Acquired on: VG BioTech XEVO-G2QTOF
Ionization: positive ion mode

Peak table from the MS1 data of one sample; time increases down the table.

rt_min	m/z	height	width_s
1.63	159.968	4.5e2	1
1.63	96.962	3.7e2	1
1.64	128.948	4.0e2	1
1.64	186.955	7.0e2	1
1.64	130.965	5.0e2	1
1.64	135.948	4.4e2	1
1.65	184.987	3.4e2	1
1.65	186.958	8.3e2	5
1.66	113.965	8.3e2	17
1.66	146.066	4.2e2	1
1.67	198.047	4.1e2	1
1.67	163.941	3.6e2	4
1.67	118.944	3.7e2	0
1.68	145.931	3.6e2	3
1.68	197.050	5.5e2	1
1.68	135.949	3.9e2	1
1.69	128.951	6.1e2	1
1.70	145.927	3.5e2	1
1.70	143.959	5.3e2	3
1.70	97.970	3.5e2	3
1.71	139.964	3.5e2	1
1.71	135.946	5.0e2	5
1.72	130.966	6.1e2	2
1.72	197.052	4.2e2	1
1.73	174.113	3.5e2	1
1.74	412.015	5.2e2	3
1.74	930.020	3.7e2	2
1.74	396.054	6.6e2	2
1.74	476.008	3.4e2	1
1.74	87.025	5.4e2	1
1.74	727.187	3.8e2	0
1.74	129.061	7.3e2	1
1.74	113.965	3.8e2	1
1.74	333.139	3.7e2	1
1.75	380.081	6.4e2	3
1.75	133.032	5.9e2	3
1.75	84.044	5.0e2	1
1.75	796.159	3.8e2	1
1.75	87.028	7.3e2	2
1.75	276.004	6.7e2	2
1.75	229.157	4.2e2	1
1.75	797.143	4.0e2	1
1.75	118.069	3.5e2	1
1.75	98.061	6.0e2	1
1.75	117.038	3.3e2	2
1.75	161.093	7.1e2	3
1.75	493.982	4.1e2	1
1.75	325.085	3.9e2	1
1.75	178.036	3.8e2	1
1.76	438.054	5.4e2	1
1.76	795.161	6.4e2	2
1.76	144.067	3.8e2	1
1.76	361.100	3.7e2	1
1.76	84.046	8.3e2	1
1.76	476.012	3.6e2	1
1.76	162.076	3.8e2	2
1.77	396.058	5.8e2	1
1.77	215.105	5.0e2	2
1.77	483.110	3.5e2	1
1.77	285.944	3.7e2	3
1.77	303.953	4.1e2	2
1.77	120.067	4.8e2	1
1.78	252.992	5.5e2	1
1.78	145.052	4.6e2	1
1.78	312.130	4.3e2	1
1.78	233.115	3.5e2	1
1.78	327.971	3.9e2	1
1.78	117.019	5.4e2	2
1.78	227.101	4.6e2	1
1.79	261.096	3.8e2	1
1.79	113.035	7.8e2	2
1.79	619.136	3.7e2	2
1.80	128.953	4.0e2	2
1.81	241.156	7.7e2	2
1.81	182.986	3.3e2	2
1.81	256.961	6.2e2	1
1.81	184.086	4.1e2	2
1.81	215.127	3.5e2	1
1.82	166.073	6.7e2	2
1.82	85.030	4.1e2	1
1.82	145.050	8.3e2	2
1.82	197.961	3.4e2	2
1.83	127.040	8.0e2	2
1.83	307.080	4.6e2	1
1.83	309.031	7.0e2	0
1.83	378.021	3.8e2	2
1.83	379.029	3.4e2	2
1.83	471.107	4.9e2	1
1.83	257.001	4.5e2	1
1.83	163.062	4.0e2	2
1.83	228.077	3.6e2	1
1.83	471.115	7.8e2	1
1.83	424.067	7.3e2	1
1.83	309.028	5.2e2	1
1.84	85.030	5.7e2	1
1.84	291.108	4.7e2	2
1.84	182.987	3.4e2	1
1.84	314.183	5.2e2	2
1.84	110.021	3.9e2	1
1.85	221.094	4.1e2	0
